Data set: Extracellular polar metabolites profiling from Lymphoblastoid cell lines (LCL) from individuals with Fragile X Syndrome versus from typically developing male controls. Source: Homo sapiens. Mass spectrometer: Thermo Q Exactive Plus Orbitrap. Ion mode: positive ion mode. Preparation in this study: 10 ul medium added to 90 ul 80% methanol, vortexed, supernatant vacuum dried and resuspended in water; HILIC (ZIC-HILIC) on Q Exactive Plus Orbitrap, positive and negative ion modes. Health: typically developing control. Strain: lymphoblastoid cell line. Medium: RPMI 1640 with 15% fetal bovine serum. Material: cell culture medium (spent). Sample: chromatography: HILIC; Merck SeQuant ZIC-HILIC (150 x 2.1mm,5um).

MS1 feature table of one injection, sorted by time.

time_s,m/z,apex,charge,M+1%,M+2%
323,176.092,1.1e5,-,-,-
323,141.102,9.3e4,-,-,-
323,179.089,5.0e4,-,-,-
323,98.080,4.4e4,-,-,-
323,186.124,4.2e4,-,-,-
323,234.149,4.0e4,-,-,-
323,132.129,3.7e4,-,-,-
325,341.097,4.0e5,1,12,35
325,122.081,3.8e5,-,-,-
325,224.111,1.0e5,-,-,-
325,271.072,9.9e4,-,-,-
325,160.983,7.3e4,-,-,-
325,246.074,6.9e4,-,-,-
325,229.048,6.6e4,-,-,-
325,101.060,6.6e4,-,-,-
325,236.055,6.2e4,-,-,-
325,114.980,5.8e4,-,-,-
325,114.037,5.6e4,-,-,-
325,181.027,5.4e4,-,-,-
325,129.066,5.0e4,-,-,-
325,154.134,4.4e4,-,-,-
325,185.058,4.0e4,-,-,-
326,450.210,1.2e5,-,-,-
326,709.195,1.1e5,1,52,-
326,168.077,9.0e4,-,-,-
326,258.991,8.7e4,-,-,-
326,236.124,8.0e4,-,-,-
326,200.164,7.7e4,-,-,-
326,222.087,6.6e4,-,-,-
326,181.014,6.2e4,-,-,-
326,759.220,5.7e4,-,-,-
326,163.133,4.7e4,-,-,-
326,178.035,4.5e4,-,-,-
328,139.988,3.1e5,-,-,-
328,219.097,1.6e5,-,-,-
328,183.113,1.2e5,-,-,-
328,353.210,1.1e5,-,-,-
328,126.091,7.2e4,-,-,-
328,690.215,6.6e4,-,-,-
328,342.319,5.3e4,-,-,-
328,274.067,4.5e4,-,-,-
328,357.087,4.3e4,-,-,-
328,195.068,3.6e4,-,-,-
329,84.045,4.4e5,-,-,-
329,492.122,1.3e5,-,-,-
329,132.076,6.4e4,-,-,-
329,168.113,6.3e4,-,-,-
331,132.092,1.6e5,-,-,-
331,154.086,5.5e4,-,-,-
331,124.076,5.5e4,-,-,-
331,359.087,4.0e4,-,-,-
332,186.087,2.8e5,-,-,-
332,291.116,1.9e5,-,-,-
332,313.175,5.4e4,-,-,-
332,98.984,4.6e4,-,-,-
333,244.097,3.4e5,-,-,-
333,106.086,2.7e5,-,-,-
333,152.070,2.7e5,-,-,-
333,164.070,1.5e5,-,-,-
333,177.058,1.4e5,-,-,-
333,169.097,9.9e4,-,-,-
333,186.112,7.5e4,-,-,-
333,129.055,6.3e4,-,-,-
333,198.073,5.4e4,-,-,-
333,165.102,4.9e4,-,-,-
335,339.045,1.9e5,-,-,-
335,275.110,9.1e4,-,-,-
335,216.066,5.6e4,-,-,-
336,140.986,3.8e5,-,-,-
336,325.038,2.8e5,-,-,-
336,171.076,2.4e5,-,-,-
336,152.032,2.0e5,-,-,-
336,277.284,1.6e5,-,-,-
336,132.084,1.0e5,-,-,-
336,114.104,8.2e4,-,-,-
336,322.088,7.6e4,-,-,-
336,190.126,7.0e4,-,-,-
336,358.196,5.9e4,-,-,-
336,201.196,5.5e4,-,-,-
338,236.072,8.5e4,-,-,-
338,324.140,6.8e4,-,-,-
338,239.106,5.8e4,-,-,-
339,317.064,3.3e5,-,-,-
339,307.043,1.3e5,-,-,-
340,123.055,4.2e5,-,-,-
340,268.022,2.2e5,-,-,-
340,303.056,1.4e5,-,-,-
340,319.059,1.2e5,-,-,-
340,412.155,1.2e5,-,-,-
340,181.053,1.1e5,-,-,-
340,210.079,9.8e4,-,-,-
342,79.042,4.2e5,-,-,-
342,160.097,4.2e5,-,-,-
342,85.029,3.2e5,-,-,-
342,358.090,2.9e5,-,-,-
342,227.102,2.5e5,-,-,-
342,115.076,1.7e5,-,-,-
342,174.112,1.5e5,-,-,-
342,112.076,1.4e5,-,-,-
342,70.074,1.4e5,-,-,-
343,380.072,1.1e5,-,-,-
343,97.040,9.3e4,-,-,-
345,118.098,4.6e5,-,-,-
345,357.002,2.2e5,-,-,-
345,132.089,2.2e5,-,-,-
345,86.071,1.5e5,-,-,-
345,335.019,1.2e5,-,-,-
345,360.085,9.0e4,-,-,-
345,307.064,8.6e4,-,-,-
346,337.072,3.7e5,-,-,-
346,273.121,3.3e5,-,-,-
346,132.118,3.0e5,-,-,-
346,86.105,2.9e5,-,-,-
346,132.053,1.8e5,-,-,-
346,175.071,1.7e5,-,-,-
346,339.068,1.5e5,-,-,-
346,223.165,1.4e5,-,-,-
346,359.053,1.1e5,-,-,-
346,85.011,1.0e5,-,-,-
348,86.088,1.4e5,-,-,-
348,97.055,1.2e5,-,-,-
349,312.110,3.7e5,-,-,-
349,150.052,3.0e5,-,-,-
349,151.058,2.9e5,-,-,-
349,262.128,2.1e5,-,-,-
349,247.004,1.9e5,-,-,-
349,134.031,1.7e5,-,-,-
349,151.055,1.5e5,-,-,-
349,288.191,1.4e5,-,-,-
349,105.037,1.3e5,-,-,-
349,261.121,1.1e5,-,-,-
349,358.997,1.1e5,-,-,-
350,144.081,4.3e5,-,-,-
350,334.092,3.4e5,-,-,-
350,227.079,3.4e5,-,-,-
350,203.014,1.8e5,-,-,-
350,176.139,1.7e5,-,-,-
350,175.119,1.4e5,-,-,-
350,105.001,1.4e5,-,-,-
350,379.005,1.3e5,-,-,-
350,432.049,1.2e5,-,-,-
352,276.107,1.8e5,-,-,-
352,170.081,1.2e5,-,-,-
352,357.024,9.7e4,-,-,-
353,118.066,4.6e5,-,-,-
353,377.010,2.2e5,-,-,-
353,170.060,2.0e5,-,-,-
353,410.067,1.6e5,-,-,-
353,137.107,1.5e5,-,-,-
353,156.149,1.1e5,-,-,-
353,171.145,9.9e4,-,-,-
353,284.331,8.4e4,-,-,-
355,132.081,4.2e5,-,-,-
355,248.149,3.1e5,-,-,-
355,157.133,2.9e5,-,-,-
355,302.120,2.3e5,-,-,-
355,157.097,1.8e5,-,-,-
355,151.064,1.1e5,-,-,-
355,152.070,8.6e4,-,-,-
356,130.065,2.3e5,-,-,-
356,194.022,2.3e5,-,-,-
356,143.118,1.6e5,-,-,-
356,156.077,1.2e5,-,-,-
356,263.121,1.1e5,-,-,-
356,252.048,7.3e4,-,-,-
358,299.121,3.1e5,-,-,-
358,126.066,2.3e5,-,-,-
358,155.154,2.0e5,-,-,-
358,146.980,1.9e5,-,-,-
358,189.087,1.6e5,-,-,-
358,177.134,1.4e5,-,-,-
358,166.107,9.3e4,-,-,-
358,140.053,8.8e4,-,-,-
358,210.196,8.6e4,-,-,-
358,171.076,5.2e4,-,-,-
359,196.097,4.5e5,-,-,-
359,334.222,1.2e5,-,-,-
359,236.149,5.6e4,-,-,-
360,157.076,1.7e5,-,-,-
360,170.970,8.2e4,-,-,-
360,250.079,7.2e4,-,-,-
360,97.040,6.6e4,-,-,-
360,150.091,5.5e4,-,-,-
360,137.071,5.3e4,-,-,-
360,147.055,5.2e4,-,-,-
360,168.138,4.4e4,-,-,-
362,89.108,1.1e5,-,-,-
362,234.144,7.3e4,-,-,-
362,200.103,7.0e4,-,-,-
362,163.133,5.6e4,-,-,-
362,72.045,5.5e4,-,-,-
362,164.092,5.2e4,-,-,-
362,159.157,5.2e4,-,-,-
362,159.100,4.8e4,-,-,-
362,168.157,4.6e4,-,-,-
362,163.112,4.0e4,-,-,-
362,111.044,3.4e4,-,-,-
363,258.108,3.2e5,-,-,-
363,267.155,1.0e5,-,-,-
363,147.076,9.4e4,-,-,-
363,125.038,8.7e4,-,-,-
363,110.097,6.5e4,-,-,-
363,114.055,6.3e4,-,-,-
363,684.200,4.8e4,-,-,-
363,200.012,4.0e4,-,-,-
365,100.051,1.6e5,-,-,-
365,87.056,5.7e4,-,-,-
365,116.962,5.2e4,-,-,-
365,200.164,4.1e4,-,-,-
366,160.108,3.2e5,-,-,-
366,222.097,2.3e5,-,-,-
366,127.087,1.7e5,-,-,-
366,113.071,1.5e5,-,-,-
366,129.066,1.3e5,-,-,-
366,114.128,8.0e4,-,-,-
366,186.061,5.9e4,-,-,-
366,237.196,4.5e4,-,-,-
366,280.090,4.3e4,-,-,-
366,760.218,3.7e4,-,-,-
366,112.040,3.4e4,-,-,-
368,186.076,2.7e5,-,-,-
368,119.016,2.2e5,-,-,-
368,199.063,1.4e5,-,-,-
368,126.055,1.4e5,-,-,-
368,220.011,1.1e5,-,-,-
368,117.960,1.0e5,-,-,-
368,240.959,6.6e4,-,-,-
368,241.993,5.3e4,-,-,-
368,161.092,5.3e4,-,-,-
368,298.166,5.0e4,-,-,-
368,550.627,3.9e4,-,-,-
368,184.071,3.9e4,-,-,-
368,221.045,3.6e4,-,-,-
369,266.074,4.3e5,1,14,-
369,204.086,4.1e5,-,-,-
369,221.095,6.9e4,-,-,-
369,184.889,5.8e4,-,-,-
369,101.060,5.4e4,-,-,-
369,185.027,5.0e4,-,-,-
369,303.166,4.7e4,-,-,-
369,136.043,4.6e4,-,-,-
369,182.081,4.3e4,-,-,-
369,155.081,4.0e4,-,-,-
369,142.134,4.0e4,-,-,-
369,133.101,3.5e4,-,-,-
370,244.092,3.1e5,-,-,-
370,178.086,2.8e5,-,-,-
370,157.061,1.2e5,-,-,-
370,120.066,1.1e5,-,-,-
370,173.071,9.0e4,-,-,-
370,186.112,8.0e4,-,-,-
370,282.048,6.6e4,-,-,-
370,161.096,4.1e4,-,-,-
372,144.065,1.3e5,-,-,-
372,428.275,1.2e5,-,-,-
372,246.094,1.0e5,-,-,-
372,485.289,9.8e4,-,-,-
372,168.065,8.1e4,-,-,-
372,154.912,3.3e4,-,-,-
373,230.113,2.9e5,-,-,-
373,136.087,1.3e5,-,-,-
373,138.066,9.9e4,-,-,-
373,175.086,7.1e4,-,-,-
373,182.092,5.6e4,-,-,-
373,203.081,4.6e4,-,-,-
373,184.206,4.2e4,-,-,-
373,183.092,3.5e4,-,-,-
375,224.112,1.5e5,-,-,-
375,87.044,1.0e5,-,-,-
375,295.128,6.2e4,-,-,-
375,150.077,5.9e4,-,-,-
375,127.073,3.8e4,-,-,-
375,133.076,3.5e4,-,-,-
376,282.119,2.7e5,-,-,-
376,115.954,3.5e4,-,-,-
376,399.249,3.5e4,-,-,-
376,174.149,3.2e4,-,-,-
378,226.012,9.9e4,-,-,-
378,114.104,8.7e4,-,-,-
378,168.077,7.9e4,-,-,-
378,124.041,6.3e4,-,-,-
378,113.104,5.5e4,-,-,-
378,103.087,5.4e4,-,-,-
378,486.292,4.0e4,-,-,-
378,171.076,3.9e4,-,-,-
378,183.160,3.8e4,-,-,-
378,99.067,3.2e4,-,-,-
378,118.098,3.2e4,-,-,-
379,158.986,4.6e5,-,-,-
379,261.144,1.5e5,-,-,-
379,113.111,6.3e4,-,-,-
379,181.133,4.3e4,-,-,-
381,115.964,2.2e5,-,-,-
381,122.071,1.8e5,-,-,-
381,169.076,1.1e5,-,-,-
381,178.107,9.5e4,-,-,-
381,144.927,8.6e4,-,-,-
381,283.122,4.4e4,-,-,-
382,128.082,1.7e5,-,-,-
382,140.118,1.6e5,-,-,-
382,708.510,1.4e5,-,-,-
382,154.097,1.2e5,-,-,-
382,137.082,1.1e5,-,-,-
382,163.098,1.1e5,-,-,-
382,179.126,9.5e4,-,-,-
382,205.131,9.0e4,-,-,-
382,368.424,7.2e4,-,-,-
382,148.087,6.4e4,-,-,-
382,227.086,5.7e4,-,-,-
382,153.041,5.1e4,-,-,-
382,218.986,5.1e4,-,-,-
382,216.196,5.0e4,-,-,-
382,86.084,3.9e4,-,-,-
384,158.129,2.8e5,-,-,-
384,112.095,2.7e5,-,-,-
384,162.112,1.3e5,-,-,-
384,304.299,6.2e4,-,-,-
384,124.041,5.3e4,-,-,-
384,193.108,4.5e4,-,-,-
384,167.118,4.1e4,-,-,-
384,82.014,3.7e4,-,-,-
384,121.076,3.2e4,-,-,-
384,188.107,2.9e4,-,-,-
385,116.107,3.2e5,-,-,-
385,267.058,2.8e5,-,-,-
385,167.081,9.6e4,-,-,-
385,221.074,6.6e4,-,-,-
385,192.061,5.6e4,-,-,-
385,72.045,4.7e4,-,-,-
385,170.154,4.4e4,-,-,-
385,255.025,4.2e4,-,-,-
385,112.018,4.1e4,-,-,-
385,182.117,4.0e4,-,-,-
385,163.042,3.0e4,-,-,-
386,74.024,3.2e5,-,-,-
386,197.004,9.1e4,-,-,-
386,110.060,7.7e4,-,-,-
388,175.023,2.4e5,-,-,-
388,127.050,2.3e5,-,-,-
388,101.116,6.9e4,-,-,-
388,217.068,6.5e4,-,-,-
388,139.098,5.9e4,-,-,-
388,75.094,5.5e4,-,-,-
388,212.084,4.6e4,-,-,-
388,388.341,4.5e4,-,-,-
388,269.211,4.5e4,-,-,-
388,113.060,4.0e4,-,-,-
389,198.123,1.4e5,-,-,-
389,217.154,6.5e4,-,-,-
389,216.098,5.9e4,-,-,-
389,81.070,5.7e4,-,-,-
389,273.048,5.6e4,-,-,-
389,203.052,5.0e4,-,-,-
391,257.074,3.3e5,-,-,-
391,216.084,1.1e5,-,-,-
391,158.081,9.4e4,-,-,-
391,298.161,5.4e4,-,-,-
391,173.165,5.3e4,-,-,-
391,178.035,4.9e4,-,-,-
391,180.102,4.7e4,-,-,-
391,188.092,4.6e4,-,-,-
391,474.312,4.1e4,-,-,-
391,181.097,4.0e4,-,-,-
391,195.112,3.4e4,-,-,-
392,122.081,4.0e5,-,-,-
392,118.082,2.4e5,-,-,-
392,405.189,1.2e5,-,-,-
392,258.054,1.2e5,-,-,-
392,452.127,1.0e5,-,-,-
392,105.111,8.4e4,-,-,-
392,113.112,6.9e4,-,-,-
392,74.099,6.4e4,-,-,-
392,138.102,6.3e4,-,-,-
392,99.100,5.7e4,-,-,-
392,260.052,5.4e4,-,-,-
392,231.076,4.5e4,-,-,-
392,153.077,4.3e4,-,-,-
392,127.098,3.9e4,-,-,-
392,168.157,3.6e4,-,-,-
392,197.128,3.3e4,-,-,-
394,112.087,4.5e5,-,-,-
394,291.084,3.1e5,-,-,-
394,313.066,2.8e5,-,-,-
394,118.091,2.6e5,1,17,67
394,256.059,2.6e5,-,-,-
394,118.090,2.3e5,-,-,-
394,293.080,1.4e5,-,-,-
394,315.061,1.1e5,-,-,-
394,118.093,8.2e4,-,-,-
394,113.103,8.0e4,-,-,-
394,149.082,7.2e4,-,-,-
394,257.056,6.2e4,-,-,-
394,181.108,5.8e4,-,-,-
394,184.108,5.7e4,-,-,-
394,186.087,5.6e4,-,-,-
394,179.092,5.4e4,-,-,-
394,118.074,5.4e4,-,-,-
394,133.079,5.2e4,-,-,-
394,164.128,5.0e4,-,-,-
394,119.092,4.9e4,-,-,-
